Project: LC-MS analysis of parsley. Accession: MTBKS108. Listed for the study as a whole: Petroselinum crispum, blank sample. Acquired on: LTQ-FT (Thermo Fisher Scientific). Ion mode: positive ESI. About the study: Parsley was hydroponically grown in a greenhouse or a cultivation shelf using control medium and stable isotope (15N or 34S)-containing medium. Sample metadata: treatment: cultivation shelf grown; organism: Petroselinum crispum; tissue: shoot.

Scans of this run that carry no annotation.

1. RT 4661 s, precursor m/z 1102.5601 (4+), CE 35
strong (>30%): 574.367 624.963 775.564 855.485 940.658 1069.283 1080.729 1084.453 1085.322 1154.612 1266.131
medium (5-30%): 756.285 847.756 904.726 1066.354 1070.857 1482.626 1538.674

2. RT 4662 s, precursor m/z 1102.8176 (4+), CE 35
strong (>30%): 486.235 904.621 940.892 1015.544 1069.372 1070.005 1084.900 1244.208 1324.518
medium (5-30%): 490.205 612.142 757.459 758.373 831.448 946.593 969.190 1026.392 1064.126

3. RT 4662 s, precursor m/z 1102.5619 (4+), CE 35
strong (>30%): 793.579 809.487 888.170 939.562 946.103 953.561 1009.955 1058.913 1083.840 1084.626 1272.617 1326.436
medium (5-30%): 874.004 922.412 936.151 1029.734 1043.693 1120.617

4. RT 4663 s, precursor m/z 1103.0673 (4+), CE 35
strong (>30%): 513.379 623.401 643.029 707.674 778.194 854.111 878.553 904.806 931.750 936.991 955.757 1064.656 1066.798 1080.787 1085.970 1228.642 1371.014 1497.144

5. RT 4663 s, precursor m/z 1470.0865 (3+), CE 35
strong (>30%): 877.445 1136.501 1274.760 1293.570 1951.069
medium (5-30%): 1113.012 1204.154

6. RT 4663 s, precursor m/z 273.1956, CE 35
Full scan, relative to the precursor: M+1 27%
strong (>30%): 144.015 160.974 256.157
weak (<5%): 191.089 255.084

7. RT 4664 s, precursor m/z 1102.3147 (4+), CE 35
strong (>30%): 775.709 909.407 939.675 940.590 1084.719
medium (5-30%): 388.054 739.395 747.627 788.274 790.401 850.049 1053.479 1066.801 1070.777 1092.523

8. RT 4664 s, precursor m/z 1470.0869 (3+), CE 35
strong (>30%): 1430.048 1452.179 1472.881

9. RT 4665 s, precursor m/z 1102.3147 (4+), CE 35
strong (>30%): 839.474 940.350 941.431 972.783 1065.811 1067.425 1074.261 1213.881 1377.360 1406.503
medium (5-30%): 574.412 603.305 624.439 668.080 880.415 937.837 1084.789 1535.963

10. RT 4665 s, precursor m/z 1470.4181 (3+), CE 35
strong (>30%): 878.994 980.406 1441.944 1678.547
medium (5-30%): 1143.694 1354.602 1370.126 1375.835 1432.217 1451.441 1713.331

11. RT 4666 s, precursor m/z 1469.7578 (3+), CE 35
strong (>30%): 638.424 809.806 1178.294 1367.978 1379.312 1439.152 1451.961

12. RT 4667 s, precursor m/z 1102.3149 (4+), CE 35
strong (>30%): 590.087 814.351 969.327 972.262 979.567 990.030 1018.540 1026.797 1049.684 1074.217 1085.709 1086.971 1089.453 1152.035 1190.910 1230.078 1318.903 1736.541

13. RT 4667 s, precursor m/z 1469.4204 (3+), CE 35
strong (>30%): 1430.637 1440.087 1441.859 1449.462
medium (5-30%): 1277.860 1471.439 1557.370

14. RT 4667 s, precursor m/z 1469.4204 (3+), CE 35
strong (>30%): 681.524 963.224 1315.181 1438.978 1451.822
medium (5-30%): 1195.526

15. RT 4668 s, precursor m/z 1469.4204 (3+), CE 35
strong (>30%): 793.215 1373.953 1426.229 1438.924 1443.410 1452.110 1863.530
medium (5-30%): 723.651 1058.083 1383.530 1472.401 1679.564 1873.273 1922.988

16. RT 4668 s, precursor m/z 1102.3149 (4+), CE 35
strong (>30%): 601.116 632.571 845.383 849.832 916.516 986.471 1053.266 1063.347 1084.014 1991.918
medium (5-30%): 485.188 959.386 1044.808

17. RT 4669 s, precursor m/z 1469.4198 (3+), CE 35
strong (>30%): 1200.125 1213.612 1328.144 1361.887 1362.923 1444.173 1639.540 1651.619
medium (5-30%): 720.677 773.756 1119.900 1245.853 1286.929 1399.037 1434.032 1441.488 1628.960 1678.885

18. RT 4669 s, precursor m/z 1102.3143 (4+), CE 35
strong (>30%): 1065.610 1069.937 1377.291 1426.405
medium (5-30%): 1028.894 1081.094 1236.102 1324.163 1328.485 1365.060 1367.857 1393.232 1415.194 1479.679 1537.266 1621.540 1800.749 1992.303

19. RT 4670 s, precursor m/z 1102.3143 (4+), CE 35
strong (>30%): 853.800 1019.659 1391.986
medium (5-30%): 458.782 631.238 687.745 765.184 825.426 874.573 916.767 919.342 1007.538 1031.883 1055.971 1083.755 1104.194 1430.173

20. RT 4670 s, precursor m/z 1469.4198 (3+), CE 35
strong (>30%): 1338.797 1490.506

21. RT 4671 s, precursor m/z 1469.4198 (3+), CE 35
strong (>30%): 1157.497 1378.381 1404.883 1414.564 1420.126 1423.404 1425.800 1449.180 1450.461 1595.886 1735.768 1808.814 1991.494 1992.168
medium (5-30%): 660.432 1413.718 1537.422 1680.497

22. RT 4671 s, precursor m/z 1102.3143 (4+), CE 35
strong (>30%): 1065.455 1069.877 1377.215
medium (5-30%): 991.931 1033.307 1061.299 1071.001 1084.773 1157.257 1201.240 1274.420 1312.766 1377.822 1414.236 1415.332 1426.527 1529.079 1670.086

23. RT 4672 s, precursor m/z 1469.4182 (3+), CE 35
strong (>30%): 1425.968 1735.893 1991.311
medium (5-30%): 1376.504 1377.115 1414.253 1415.265 1420.055 1427.072 1536.934 1593.576 1629.549 1678.762 1679.525 1735.284 1808.536 1809.309 1852.548

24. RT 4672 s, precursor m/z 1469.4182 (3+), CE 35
strong (>30%): 538.232 1300.617 1367.549 1977.777

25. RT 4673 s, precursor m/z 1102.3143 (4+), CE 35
strong (>30%): 1065.380 1070.024 1377.525 1426.390
medium (5-30%): 1028.977 1033.385 1071.076 1121.875 1178.056 1235.776 1312.643 1322.389 1357.850 1371.310 1574.045 1735.745 1736.620 1992.147

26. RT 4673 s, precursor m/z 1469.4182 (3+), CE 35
strong (>30%): 1376.999 1414.258 1426.145 1679.354 1735.531 1809.260
medium (5-30%): 1301.206 1357.722 1415.074 1419.967 1425.481 1593.808 1629.238 1629.905 1678.579 1852.718 1991.104 1991.777

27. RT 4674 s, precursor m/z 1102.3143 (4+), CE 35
strong (>30%): 1065.335 1070.101 1377.372 1426.209
medium (5-30%): 1033.487 1065.994 1178.420 1235.050 1268.977 1328.454 1357.900 1371.586 1414.294 1426.958 1488.942 1593.971 1679.845 1735.986

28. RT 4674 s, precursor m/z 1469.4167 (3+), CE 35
strong (>30%): 1426.062 1679.161
medium (5-30%): 1328.023 1358.046 1367.446 1376.764 1377.407 1414.277 1428.097 1593.910 1629.445 1630.136 1735.256 1735.877 1808.857 1809.519 1852.865 1991.751

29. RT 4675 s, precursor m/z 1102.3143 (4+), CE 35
strong (>30%): 1065.905 1070.309 1377.667
medium (5-30%): 1029.069 1178.404 1179.329 1269.032 1313.537 1328.638 1358.338 1371.425 1372.168 1414.329 1415.326 1426.887 1594.521 1736.719 1810.046

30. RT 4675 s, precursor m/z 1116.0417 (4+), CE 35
strong (>30%): 984.310 994.368 1021.015 1067.111 1086.764 1100.241 1324.649 1329.392 1330.262 1445.118
medium (5-30%): 369.138 716.398 795.700 1052.650 1082.368 1254.549 1297.389 1521.318

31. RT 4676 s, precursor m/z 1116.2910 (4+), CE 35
strong (>30%): 1096.210 1103.092 1324.650 1329.942 1330.556 1442.935
medium (5-30%): 925.001 1071.646 1075.359 1079.232 1088.578 1098.880 1100.286 1216.376 1253.206 1267.043 1358.166 1394.487

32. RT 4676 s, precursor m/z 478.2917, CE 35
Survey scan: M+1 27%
strong (>30%): 337.305
weak (<5%): 460.299

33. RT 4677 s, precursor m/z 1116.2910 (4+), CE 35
strong (>30%): 1060.104 1071.411 1329.695 1330.354 1391.326 1444.372
medium (5-30%): 1004.682 1067.036 1082.837 1088.789 1098.349 1102.943 1271.085 1315.761 1324.282 1362.872 1372.276 1394.266

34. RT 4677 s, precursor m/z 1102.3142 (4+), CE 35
strong (>30%): 1065.680 1070.087 1377.589
medium (5-30%): 1029.077 1070.965 1080.970 1178.312 1179.222 1206.671 1313.119 1328.821 1371.714 1414.497 1415.348 1420.950 1426.656 1594.217 1630.196

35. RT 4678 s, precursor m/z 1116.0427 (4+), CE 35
strong (>30%): 619.577 757.433 987.836 1011.112 1028.117 1097.568 1098.565 1284.201 1329.973 1444.094
medium (5-30%): 544.239 748.546 884.211 894.616 968.745 1002.643 1009.316 1259.964

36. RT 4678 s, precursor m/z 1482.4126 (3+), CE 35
strong (>30%): 1389.553 1438.387 1444.706 1452.851 1465.219
medium (5-30%): 1205.873 1206.516 1313.551 1319.474 1331.176 1340.498 1429.251 1433.098 1444.029 1446.920 1456.212 1470.864 1754.144

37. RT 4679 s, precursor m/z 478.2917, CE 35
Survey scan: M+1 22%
strong (>30%): 337.307
weak (<5%): 460.218

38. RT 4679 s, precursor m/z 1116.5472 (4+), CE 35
strong (>30%): 1330.302
medium (5-30%): 1070.266 1071.860 1103.163 1324.611 1362.584
weak (<5%): 958.604 1048.529 1087.463 1097.714 1166.396 1219.118 1260.453 1318.850 1331.072 1376.448 1382.711 1391.664

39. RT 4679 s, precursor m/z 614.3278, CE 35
strong (>30%): 595.336 596.426
medium (5-30%): 295.260 309.218 331.125 369.217 387.465 389.442 450.920 483.189 511.188 525.107 530.631 540.150 554.271 578.915 586.509 598.802

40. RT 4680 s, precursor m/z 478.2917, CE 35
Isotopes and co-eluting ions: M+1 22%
strong (>30%): 337.321 338.312
weak (<5%): 460.265 461.284

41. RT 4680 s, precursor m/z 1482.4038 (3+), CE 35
strong (>30%): 1438.286 1444.215 1452.649 1465.109
medium (5-30%): 1205.787 1285.945 1319.118 1324.888 1330.937 1389.383 1428.954 1432.674 1446.375 1447.036 1460.962 1461.928 1464.434 1470.865

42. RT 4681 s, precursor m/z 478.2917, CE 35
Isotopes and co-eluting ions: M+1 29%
strong (>30%): 337.312 338.313
medium (5-30%): 461.276
weak (<5%): 460.228

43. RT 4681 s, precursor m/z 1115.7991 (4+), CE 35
strong (>30%): 1098.007 1315.675 1324.721 1330.624
medium (5-30%): 857.345 953.590 1008.899 1040.162 1055.340 1083.291 1094.774 1100.938 1102.861 1174.808 1211.676 1239.708 1397.739 1716.115

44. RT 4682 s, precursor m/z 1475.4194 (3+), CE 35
strong (>30%): 968.722 1284.493 1368.949 1458.009 1462.916 1626.060 1742.654
medium (5-30%): 503.483 793.474 1584.044

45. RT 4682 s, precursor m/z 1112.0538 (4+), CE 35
strong (>30%): 1325.182
medium (5-30%): 474.272 513.482 1060.671 1072.126 1076.826 1078.839 1085.873 1094.800 1097.998 1099.182 1169.010 1206.415 1255.232 1273.878 1319.458 1375.015 1972.426

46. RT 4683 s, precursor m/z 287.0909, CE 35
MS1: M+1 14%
strong (>30%): 202.968
medium (5-30%): 202.035
weak (<5%): 201.033 215.005

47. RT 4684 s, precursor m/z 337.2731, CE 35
strong (>30%): 109.015 119.067 121.047 123.104 132.989 135.115 137.075 147.038 149.053 161.070 163.153 175.063 245.168 263.223 319.238
medium (5-30%): 105.059 106.982 189.184

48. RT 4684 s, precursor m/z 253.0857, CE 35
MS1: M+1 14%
strong (>30%): 150.981 253.089
medium (5-30%): 129.006 152.076 185.027 197.195 207.100 211.023 225.132 235.242 238.080
weak (<5%): 167.094 169.112 174.952 179.116 212.014 237.093 239.109

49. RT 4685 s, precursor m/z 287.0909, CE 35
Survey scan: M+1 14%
strong (>30%): 203.017
medium (5-30%): 202.093
weak (<5%): 201.017 215.026

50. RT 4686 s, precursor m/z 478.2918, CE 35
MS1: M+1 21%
strong (>30%): 337.334 338.335 339.292
medium (5-30%): 461.429 462.387
weak (<5%): 297.254 465.434

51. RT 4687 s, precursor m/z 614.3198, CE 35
strong (>30%): 539.310 595.565 596.435
medium (5-30%): 318.388 325.315 338.083 409.457 413.329 435.393 473.168 481.394 483.403 553.695 567.544 574.482 581.479 584.053 598.894

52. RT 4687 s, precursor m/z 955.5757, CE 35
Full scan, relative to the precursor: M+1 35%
strong (>30%): 478.235
medium (5-30%): 337.319 709.543 789.675 802.581 804.525 884.596 937.444
weak (<5%): 643.171 803.339 820.815 825.206 896.862 911.218 920.725 923.300 938.898 940.138

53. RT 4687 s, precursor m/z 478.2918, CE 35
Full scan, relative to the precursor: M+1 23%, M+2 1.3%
strong (>30%): 337.319 338.299 339.382
medium (5-30%): 462.321
weak (<5%): 297.178 461.365 465.388

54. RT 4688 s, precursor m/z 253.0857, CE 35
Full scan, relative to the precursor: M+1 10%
strong (>30%): 150.943 235.059
medium (5-30%): 128.923 151.899 167.031 168.988 197.085 211.202 225.170 237.924
weak (<5%): 165.062 179.100 184.868 210.103 217.165 224.249 226.162 239.037

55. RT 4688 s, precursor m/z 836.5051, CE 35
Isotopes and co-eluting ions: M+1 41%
strong (>30%): 256.883 508.206 553.799 639.247 646.490 674.552 703.101 722.322 724.439 766.636 787.004 799.477 813.421 818.154 818.938
medium (5-30%): 491.174 601.598 773.507

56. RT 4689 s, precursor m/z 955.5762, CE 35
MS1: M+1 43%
strong (>30%): 337.289 478.245
medium (5-30%): 643.209 738.052 821.127 936.580 937.468
weak (<5%): 676.120 679.309 686.684 717.572 807.595 863.247 871.534 911.148 917.172 935.780 945.339

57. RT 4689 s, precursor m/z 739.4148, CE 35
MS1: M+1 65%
strong (>30%): 381.309 412.927 476.436 587.767 597.678 603.254 626.658 679.144 708.601 720.953 721.577
medium (5-30%): 352.705 380.027 530.540 575.358 619.238 639.027 684.326

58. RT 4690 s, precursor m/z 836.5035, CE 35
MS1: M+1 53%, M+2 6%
strong (>30%): 525.369 599.997 817.900 818.568
medium (5-30%): 322.383 357.050 401.393 409.090 418.477 489.414 520.649 596.380 646.842 656.922 672.305 683.924 688.556 800.796

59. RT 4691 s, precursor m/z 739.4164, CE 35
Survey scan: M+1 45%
strong (>30%): 721.106
medium (5-30%): 363.300 380.443 400.382 413.270 453.968 457.086 490.965 492.682 511.479 546.385 565.644 605.476 665.529 672.497 708.430 722.136 722.773

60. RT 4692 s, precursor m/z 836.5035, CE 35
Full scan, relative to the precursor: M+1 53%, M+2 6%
strong (>30%): 430.185 819.223
medium (5-30%): 419.191 495.765 500.302 503.436 566.189 595.562 658.152 667.097 679.530 683.017 711.488 775.584 790.992 794.285 818.013 819.942

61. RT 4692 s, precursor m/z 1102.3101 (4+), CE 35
strong (>30%): 476.072 485.138 754.832 797.363 811.749 854.547 1011.713 1084.505
medium (5-30%): 744.355 793.578 852.892 922.064 1041.468 1045.207 1056.819 1071.477 1104.204 1158.316

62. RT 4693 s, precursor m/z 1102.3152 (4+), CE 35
strong (>30%): 440.451 784.500 793.319 850.606 938.244 940.075 940.734 1059.995 1084.628 1106.594 1327.446 1357.084
medium (5-30%): 652.943 743.272 832.201 1058.855 1065.273

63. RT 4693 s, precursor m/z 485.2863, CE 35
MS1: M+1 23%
strong (>30%): 342.216 449.383 466.891 467.496
medium (5-30%): 227.044 239.163 299.280 305.176 337.135 351.382 381.180 397.183 399.331 429.170 431.135 439.455 443.445 455.323

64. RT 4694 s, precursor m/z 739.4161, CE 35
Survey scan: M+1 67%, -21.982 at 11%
strong (>30%): 292.077 657.605 696.123 718.090 721.488 722.586 723.611
medium (5-30%): 335.396 363.161 381.157 387.407 404.045 616.362 666.076 675.057 682.372 684.534 685.285

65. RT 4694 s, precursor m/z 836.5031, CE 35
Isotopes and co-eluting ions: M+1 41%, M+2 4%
strong (>30%): 657.752 800.625 809.751 818.744 819.784
medium (5-30%): 493.215 500.167 516.427 549.397 580.767 587.225 613.728 619.682 636.341 675.528 703.538 763.870 791.629

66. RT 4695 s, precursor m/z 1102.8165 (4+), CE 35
strong (>30%): 576.391 744.596 867.639 931.426 962.245 1026.600 1044.501 1066.515 1084.187 1085.991 1183.774 1206.471
medium (5-30%): 773.289 778.504 808.802 940.839 976.583 1099.140

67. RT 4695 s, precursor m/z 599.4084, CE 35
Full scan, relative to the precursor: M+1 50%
strong (>30%): 221.142 507.447 581.428
medium (5-30%): 203.107 207.164 209.171 211.182 247.254 281.278 287.302 299.314 365.267 373.276 391.390 419.413 427.324 543.369 563.455

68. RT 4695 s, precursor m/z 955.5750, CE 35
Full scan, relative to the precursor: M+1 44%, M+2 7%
strong (>30%): 337.274 478.157
weak (<5%): 338.282 460.408 937.493

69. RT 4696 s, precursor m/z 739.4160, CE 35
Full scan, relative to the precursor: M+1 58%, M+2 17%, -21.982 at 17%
strong (>30%): 356.170 363.170 413.490 615.385 643.608 644.411 683.345 704.640 722.613 723.550
medium (5-30%): 316.002 335.245 382.666 560.232 578.756 639.710 657.215 696.263

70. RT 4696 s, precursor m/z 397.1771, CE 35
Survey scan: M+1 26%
strong (>30%): 379.296
medium (5-30%): 142.060 257.260 378.284
weak (<5%): 223.183 239.137 247.056 259.212 263.273 267.292 303.361 313.219 353.240 354.271 361.369 367.265 381.396 387.283

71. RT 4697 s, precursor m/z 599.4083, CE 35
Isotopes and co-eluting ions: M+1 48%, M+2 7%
strong (>30%): 221.070 391.392 507.574 581.459
medium (5-30%): 203.137 207.081 209.147 247.213 299.342 365.382 373.347 419.406 427.363 441.425 453.476 506.939 525.435 563.505

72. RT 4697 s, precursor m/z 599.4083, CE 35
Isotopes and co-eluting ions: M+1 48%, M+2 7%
strong (>30%): 221.106 391.282 507.448 581.490
medium (5-30%): 203.124 209.124 211.197 222.200 247.146 299.234 365.205 392.383 419.371 427.317 428.375 508.423 563.572 582.550

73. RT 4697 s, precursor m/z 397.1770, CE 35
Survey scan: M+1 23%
strong (>30%): 378.454 379.265
medium (5-30%): 142.077 257.290 258.036 323.316 339.063 350.836 361.347
weak (<5%): 245.056 247.105 251.089 261.195 303.260 317.965 334.877 340.392 369.100

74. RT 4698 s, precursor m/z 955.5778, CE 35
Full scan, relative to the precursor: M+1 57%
strong (>30%): 337.309 478.165
medium (5-30%): 479.273
weak (<5%): 338.339 778.999 872.523 912.144 938.761
